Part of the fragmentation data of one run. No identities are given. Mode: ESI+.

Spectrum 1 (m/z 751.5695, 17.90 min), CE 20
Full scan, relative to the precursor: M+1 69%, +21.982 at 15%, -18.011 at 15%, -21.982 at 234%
57.069:147 59.050:180 86.095:180 123.115:203 124.998:134 146.981:272 149.134:141 161.134:154 185.076:177 341.217:144 366.264:144 381.222:167 449.228:131 518.846:180 541.474:183 568.505:554 599.489:203 668.499:141 692.493:190 725.553:485 749.634:164 751.564:999

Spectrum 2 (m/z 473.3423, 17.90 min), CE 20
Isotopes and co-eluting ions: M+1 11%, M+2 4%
172.114:147 303.168:51 421.243:271 455.010:51 473.343:999

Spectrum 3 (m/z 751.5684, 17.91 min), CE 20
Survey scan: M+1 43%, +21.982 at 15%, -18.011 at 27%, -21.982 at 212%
86.096:152 146.980:818 184.073:384 363.292:203 365.223:134 369.375:130 370.354:152 424.323:148 471.286:206 542.491:185 568.503:572 569.508:145 571.521:203 666.468:156 693.506:206 725.561:199 749.485:210 749.505:203 749.527:159 749.564:185 749.616:141 751.563:999

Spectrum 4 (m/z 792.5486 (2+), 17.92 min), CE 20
57.070:146 114.063:113 146.981:415 184.072:999 185.074:101 542.486:187 597.484:124 598.479:104 599.500:97 600.496:105 722.565:118 780.545:310 781.553:349 782.563:250 783.558:111 790.519:98 792.549:123 794.562:152 804.548:327 805.554:185 807.558:127 808.580:123

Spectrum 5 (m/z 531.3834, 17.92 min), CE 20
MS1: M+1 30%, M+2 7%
45.040:79 304.806:14 393.105:42 531.383:999

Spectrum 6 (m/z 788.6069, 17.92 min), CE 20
60.081:13 81.069:10 86.100:16 98.984:13 125.000:49 146.980:37 161.132:16 166.061:24 184.073:999 185.076:39 186.078:25 586.397:13 588.705:10 621.488:11 722.584:12 726.562:10 731.505:14 780.545:27 781.551:21 782.559:13 786.598:154 788.612:49

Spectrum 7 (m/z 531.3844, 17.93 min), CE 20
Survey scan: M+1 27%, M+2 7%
73.029:133 267.151:55 303.206:14 357.350:29 369.298:80 388.802:14 414.296:35 431.883:14 464.493:26 531.384:999

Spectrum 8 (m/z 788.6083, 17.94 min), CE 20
57.070:11 104.106:19 124.998:26 133.102:10 146.981:44 166.063:18 184.073:999 185.076:56 313.271:13 353.110:13 504.338:12 542.492:17 721.570:14 733.480:14 780.547:11 781.549:12 782.562:15 786.597:141 786.650:12 788.607:75

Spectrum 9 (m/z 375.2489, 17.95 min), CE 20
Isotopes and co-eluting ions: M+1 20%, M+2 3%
118.856:6 191.179:25 276.100:6 333.220:17 375.249:999

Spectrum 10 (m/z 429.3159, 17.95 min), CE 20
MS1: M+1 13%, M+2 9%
111.080:85 204.232:44 235.205:75 323.816:23 369.130:101 411.384:78 429.315:999

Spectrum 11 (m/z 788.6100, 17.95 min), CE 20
57.071:14 69.070:17 83.934:20 86.095:24 119.083:17 125.000:54 129.072:17 184.073:999 185.075:56 186.078:17 196.204:15 597.479:25 604.533:17 721.566:20 725.550:18 768.580:28 773.560:16 780.544:23 781.555:15 786.597:196 786.650:14 788.611:90

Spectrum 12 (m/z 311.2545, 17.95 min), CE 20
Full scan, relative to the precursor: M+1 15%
45.035:627 67.053:418 110.968:105 176.068:627 311.255:999

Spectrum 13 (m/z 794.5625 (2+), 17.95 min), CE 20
146.981:576 184.072:999 185.077:111 575.497:134 597.478:130 621.483:87 622.489:87 726.563:91 733.499:117 780.547:466 781.551:237 782.567:272 783.565:83 792.554:90 796.519:101 796.620:84 804.548:278 805.549:140 806.558:182 807.564:105 808.586:117 809.649:93

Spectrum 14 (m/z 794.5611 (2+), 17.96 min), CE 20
146.980:494 184.072:999 575.504:308 597.490:233 621.483:130 625.504:129 758.566:134 780.551:651 781.554:104 782.560:421 784.572:118 794.565:104 796.527:301 796.574:151 796.616:120 797.524:104 804.546:364 805.548:382 807.568:186 808.583:172 809.642:104 810.588:113

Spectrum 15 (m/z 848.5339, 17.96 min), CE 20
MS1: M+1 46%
146.981:466 147.985:297 158.104:344 239.235:304 559.673:412 575.494:324 577.516:398 581.629:371 597.486:304 599.497:479 643.365:304 744.556:277 772.925:283 780.541:452 780.664:364 781.557:810 789.493:310 789.516:479 846.538:344 846.633:452 846.769:378 848.535:999

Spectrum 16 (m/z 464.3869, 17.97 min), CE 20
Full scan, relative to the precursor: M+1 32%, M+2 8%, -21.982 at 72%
45.032:23 58.064:26 171.064:14 250.035:16 255.203:21 256.309:12 328.217:16 338.165:15 341.087:5 377.192:29 401.289:5 464.387:999

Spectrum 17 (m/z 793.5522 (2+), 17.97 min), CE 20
146.981:933 147.116:150 184.072:999 578.506:96 597.480:172 599.486:123 613.476:125 621.485:143 626.586:106 746.472:96 780.549:613 781.547:165 782.562:341 795.599:106 796.526:192 804.545:295 805.549:170 806.558:472 808.579:111 809.561:95 809.585:118 809.647:130

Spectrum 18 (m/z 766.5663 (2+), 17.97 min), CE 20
146.981:119 163.145:77 184.072:999 201.166:90 415.040:88 542.490:131 568.502:90 575.499:98 583.468:115 708.459:79 725.555:258 726.560:105 753.541:79 764.545:102 764.572:93 766.566:241 768.543:103 768.584:198 769.587:126 780.544:119 781.537:83 804.544:145

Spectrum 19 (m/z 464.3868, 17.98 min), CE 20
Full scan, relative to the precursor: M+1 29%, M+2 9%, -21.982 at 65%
141.051:28 218.112:12 331.197:10 366.227:15 389.260:11 464.388:999

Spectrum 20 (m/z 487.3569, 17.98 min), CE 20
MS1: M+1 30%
46.065:57 143.965:14 152.144:49 316.183:52 335.256:62 343.189:83 346.996:73 379.321:90 426.397:49 442.406:43 487.357:999

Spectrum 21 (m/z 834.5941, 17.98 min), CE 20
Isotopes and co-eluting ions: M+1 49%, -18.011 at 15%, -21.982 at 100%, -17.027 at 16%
113.058:175 146.980:885 184.071:235 359.216:191 469.267:235 542.494:321 629.554:256 637.486:187 649.511:439 650.512:240 651.526:366 652.597:459 653.606:439 755.492:199 773.502:187 776.573:219 776.591:475 777.587:276 778.596:219 830.547:183 832.580:999 834.595:873

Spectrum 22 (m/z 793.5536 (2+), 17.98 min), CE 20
146.981:999 162.955:170 184.072:753 185.075:116 587.507:149 597.484:156 621.481:181 745.475:107 757.554:105 773.546:105 780.552:262 781.552:262 782.560:246 783.549:111 784.559:98 795.528:105 796.606:133 804.548:357 805.556:195 806.558:211 808.581:120 809.659:101

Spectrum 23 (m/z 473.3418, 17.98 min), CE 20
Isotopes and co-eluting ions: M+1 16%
121.064:475 135.042:210 181.839:45 227.072:45 228.978:130 455.334:165 473.344:999

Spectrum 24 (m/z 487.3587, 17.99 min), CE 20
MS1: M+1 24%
46.036:58 46.065:70 61.039:59 177.147:30 208.159:13 270.242:65 314.194:35 363.187:30 368.991:13 394.806:13 408.368:54 420.001:32 424.392:155 442.405:13 455.003:13 487.359:999

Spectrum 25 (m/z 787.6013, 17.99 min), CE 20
60.082:13 69.070:29 86.097:44 89.188:15 98.982:15 104.106:18 123.118:19 124.999:33 146.982:33 166.062:23 184.073:999 185.077:75 563.496:13 568.506:15 600.501:16 612.494:15 721.568:15 725.560:14 780.547:20 781.550:21 785.583:69 787.605:89

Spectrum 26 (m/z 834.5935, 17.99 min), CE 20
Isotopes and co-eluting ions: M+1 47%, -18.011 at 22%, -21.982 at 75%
71.085:94 130.077:79 135.117:88 146.982:999 184.072:496 625.513:94 629.549:137 649.510:123 650.520:162 650.581:114 651.530:191 651.583:193 652.595:171 653.468:121 653.601:85 655.481:94 773.503:123 776.589:166 777.599:88 814.571:90 832.580:332 834.590:627

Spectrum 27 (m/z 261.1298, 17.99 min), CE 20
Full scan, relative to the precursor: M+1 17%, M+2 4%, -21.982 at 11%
113.070:192 232.974:45 236.248:45 261.130:999

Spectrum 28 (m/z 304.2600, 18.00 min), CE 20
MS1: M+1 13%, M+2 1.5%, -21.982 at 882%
95.084:596 107.069:412 212.234:999 236.112:82 260.197:302

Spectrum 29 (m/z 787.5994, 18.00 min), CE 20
124.999:17 146.981:12 166.061:11 184.072:999 185.076:76 186.076:13 190.166:12 299.145:11 334.202:12 353.226:15 586.503:12 610.611:10 645.460:11 675.527:11 721.569:13 773.641:10 780.543:10 784.665:13 785.516:15 785.583:103 785.647:19 787.599:98

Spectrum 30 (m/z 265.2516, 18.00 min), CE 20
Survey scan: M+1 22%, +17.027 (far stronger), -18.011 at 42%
51.049:128 55.055:742 56.049:657 59.048:999 125.097:328 135.115:599 153.126:557 198.795:128 265.248:628

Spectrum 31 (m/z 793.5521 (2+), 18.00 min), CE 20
86.103:131 146.982:486 184.073:999 575.498:250 599.502:144 613.481:125 621.484:217 721.475:123 745.473:191 752.573:170 780.549:410 781.551:347 782.565:256 783.570:449 793.546:203 795.561:178 796.521:176 796.616:176 804.543:693 805.549:283 806.558:226 809.650:220

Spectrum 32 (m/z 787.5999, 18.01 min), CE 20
57.070:17 60.082:14 61.085:17 124.998:24 146.981:29 184.073:999 185.077:91 421.220:16 564.343:15 569.496:18 575.500:18 576.501:13 623.500:15 722.566:13 739.460:17 766.531:13 780.538:24 784.560:14 785.545:25 785.585:170 785.643:24 787.597:117

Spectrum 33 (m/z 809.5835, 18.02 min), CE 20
125.000:40 133.120:27 146.981:162 184.073:999 185.076:97 599.505:27 603.535:55 604.535:37 605.550:57 624.502:32 625.513:68 626.517:40 626.576:33 627.526:41 721.478:27 749.517:31 780.549:98 782.560:71 806.560:42 807.567:123 807.628:35 809.585:211

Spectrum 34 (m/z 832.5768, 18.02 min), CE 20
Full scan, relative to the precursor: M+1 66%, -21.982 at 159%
55.054:283 71.086:228 146.981:712 184.072:511 221.152:201 267.265:271 365.227:208 384.334:232 468.260:197 496.257:271 505.014:197 542.486:244 622.491:185 626.521:244 628.533:181 649.521:303 650.525:464 652.600:299 775.516:177 780.547:193 830.559:240 832.573:999

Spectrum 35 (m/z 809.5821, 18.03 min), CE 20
57.068:29 86.097:35 124.999:31 146.981:341 184.072:999 185.075:40 603.528:60 623.499:43 624.501:41 625.513:54 626.581:63 627.584:71 628.584:27 750.503:32 750.571:33 751.578:28 780.546:35 781.557:72 782.560:51 805.550:37 807.567:94 809.579:161

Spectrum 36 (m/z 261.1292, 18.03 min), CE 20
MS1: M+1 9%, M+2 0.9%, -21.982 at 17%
54.554:147 163.730:147 226.641:147 250.338:147 261.130:999

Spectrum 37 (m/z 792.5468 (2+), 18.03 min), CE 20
43.055:189 135.115:183 146.981:482 184.072:999 621.484:157 622.489:316 626.518:183 727.562:160 747.482:251 751.569:160 780.542:402 781.550:358 782.560:798 783.564:171 790.575:186 792.541:269 794.563:307 804.550:370 805.551:553 806.559:360 807.560:186 808.580:192

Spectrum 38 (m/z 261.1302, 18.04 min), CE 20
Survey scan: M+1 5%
92.951:49 173.077:198 200.204:357 261.130:999

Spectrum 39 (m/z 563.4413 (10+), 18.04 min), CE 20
45.033:151 55.054:277 57.069:110 71.050:112 83.085:107 111.081:91 142.122:78 195.098:76 248.250:115 262.251:130 265.254:94 266.253:261 282.279:892 283.278:245 310.309:91 327.332:89 357.349:110 544.433:128 547.518:89 558.426:102 563.443:999 565.445:86

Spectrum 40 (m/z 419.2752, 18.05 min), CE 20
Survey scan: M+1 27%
68.024:62 138.171:15 142.976:81 149.021:66 171.135:58 301.828:15 327.859:15 335.168:54 376.217:44 394.875:15 419.276:999

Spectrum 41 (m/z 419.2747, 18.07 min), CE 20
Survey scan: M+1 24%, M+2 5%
45.039:68 84.864:10 90.018:69 116.054:31 124.997:35 136.054:71 149.022:80 171.135:60 184.073:38 197.028:46 205.122:56 257.722:10 292.127:37 299.175:25 316.281:12 403.350:36 419.276:999

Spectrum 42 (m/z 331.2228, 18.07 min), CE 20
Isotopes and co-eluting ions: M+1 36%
48.997:150 57.069:450 149.026:233 301.168:350 331.222:999

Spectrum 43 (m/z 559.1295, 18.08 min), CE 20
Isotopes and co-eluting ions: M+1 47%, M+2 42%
43.017:161 60.042:127 69.895:23 110.142:23 147.185:23 185.095:67 199.833:23 243.210:88 347.180:86 357.064:86 369.353:106 371.102:143 412.054:65 421.300:106 468.135:83 487.357:42 502.030:23 531.123:67 544.486:73 557.442:57 557.471:93 559.129:999

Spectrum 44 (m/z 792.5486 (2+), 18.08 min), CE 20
57.069:209 59.075:109 86.096:114 146.981:589 184.072:999 542.490:174 597.486:182 599.496:128 621.483:270 626.578:124 722.479:165 725.545:114 780.546:330 781.550:109 782.564:266 790.565:158 792.542:107 796.561:93 804.546:410 806.557:324 807.568:105 991.817:100

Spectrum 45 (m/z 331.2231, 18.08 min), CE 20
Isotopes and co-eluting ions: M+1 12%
97.100:261 122.854:84 156.142:84 217.079:177 232.202:84 331.222:999

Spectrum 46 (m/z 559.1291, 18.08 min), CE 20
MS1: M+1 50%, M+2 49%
225.061:67 240.095:13 249.108:50 341.290:13 371.231:42 372.098:80 424.392:15 499.364:39 551.077:13 557.069:15 559.129:999

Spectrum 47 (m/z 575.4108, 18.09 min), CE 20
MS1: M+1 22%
61.040:100 148.170:17 223.227:17 292.301:54 367.335:60 386.345:62 390.421:17 426.751:17 431.265:54 462.365:66 471.341:60 484.535:17 572.538:37 573.448:91 575.408:999

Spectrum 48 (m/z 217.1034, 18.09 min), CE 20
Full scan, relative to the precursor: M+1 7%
42.033:999 53.038:976 126.129:204 195.221:204 217.106:954

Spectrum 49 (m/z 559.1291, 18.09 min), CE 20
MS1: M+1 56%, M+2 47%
66.969:12 73.031:48 115.008:12 132.973:12 136.046:54 185.085:35 225.063:40 266.996:46 282.277:64 373.093:30 425.395:36 557.456:30 559.130:999

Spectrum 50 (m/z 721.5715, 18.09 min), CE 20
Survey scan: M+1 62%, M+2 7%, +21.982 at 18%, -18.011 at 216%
57.033:73 133.102:63 184.072:206 185.077:91 187.146:49 219.209:67 274.046:63 335.217:136 351.212:271 352.204:60 353.228:476 354.231:271 355.236:118 357.203:52 369.352:49 536.788:58 664.454:103 665.466:81 674.069:60 719.457:94 719.556:284 721.571:999

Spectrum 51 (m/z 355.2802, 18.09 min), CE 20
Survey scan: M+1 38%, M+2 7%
43.056:108 57.070:206 58.064:75 73.046:150 116.108:70 184.073:58 254.253:63 263.252:60 264.268:70 274.146:135 284.075:15 287.005:55 350.668:15 355.279:999

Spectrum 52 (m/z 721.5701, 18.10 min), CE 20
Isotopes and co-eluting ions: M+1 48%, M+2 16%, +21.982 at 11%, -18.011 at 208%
108.088:60 147.118:60 185.071:76 243.207:85 351.214:307 352.216:108 353.228:988 353.650:37 354.230:209 369.350:57 437.299:39 461.305:51 479.328:51 502.494:48 569.311:57 571.392:35 578.559:82 621.399:43 655.444:48 719.501:39 719.556:456 721.571:999

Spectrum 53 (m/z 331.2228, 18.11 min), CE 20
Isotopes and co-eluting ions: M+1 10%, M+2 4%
41.039:378 71.068:299 88.065:71 240.267:409 273.095:220 301.124:71 331.221:999

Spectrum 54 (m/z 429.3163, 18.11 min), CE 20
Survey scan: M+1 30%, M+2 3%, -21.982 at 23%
57.070:246 162.883:30 293.934:30 325.311:113 362.750:30 371.161:113 429.317:999

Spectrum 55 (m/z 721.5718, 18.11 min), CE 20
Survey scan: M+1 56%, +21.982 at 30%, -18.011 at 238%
59.060:50 69.071:43 71.086:65 126.004:65 135.004:65 146.981:44 147.117:74 185.072:47 199.107:43 235.129:45 326.894:47 335.220:84 352.215:72 353.229:927 354.232:249 371.355:61 529.335:106 538.464:49 581.842:50 719.529:195 719.555:166 721.571:999

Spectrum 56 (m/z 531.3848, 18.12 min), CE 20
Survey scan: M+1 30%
113.061:76 118.053:16 181.157:25 270.255:67 339.284:16 341.922:32 464.389:59 531.385:999

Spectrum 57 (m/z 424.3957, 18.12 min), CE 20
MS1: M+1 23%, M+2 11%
43.055:42 45.032:301 57.070:706 58.958:159 59.034:213 61.039:176 96.079:251 119.053:242 128.987:38 137.094:171 137.118:176 201.008:38 272.697:38 323.291:138 344.121:146 351.266:171 383.890:38 424.396:999

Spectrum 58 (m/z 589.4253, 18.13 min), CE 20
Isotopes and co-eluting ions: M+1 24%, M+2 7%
57.069:175 59.049:116 100.906:28 164.919:153 220.050:28 279.248:56 306.264:60 403.071:103 463.870:28 464.223:78 474.933:229 523.312:63 587.477:97 587.537:60 589.426:999

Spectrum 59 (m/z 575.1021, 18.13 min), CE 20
60.044:492 103.141:66 135.044:242 229.196:573 361.347:250 414.048:66 448.252:213 464.386:103 573.449:999 575.106:860

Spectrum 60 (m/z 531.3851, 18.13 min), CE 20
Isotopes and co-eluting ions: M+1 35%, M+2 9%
130.057:60 183.908:45 224.137:102 247.165:70 283.257:23 285.268:51 349.186:89 405.135:55 428.310:55 455.401:38 531.386:999

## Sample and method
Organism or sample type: Homo sapiens
MS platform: Bruker TIMS tof MS
Extract: FASP residue (concentrate)
Material: urine
Sample: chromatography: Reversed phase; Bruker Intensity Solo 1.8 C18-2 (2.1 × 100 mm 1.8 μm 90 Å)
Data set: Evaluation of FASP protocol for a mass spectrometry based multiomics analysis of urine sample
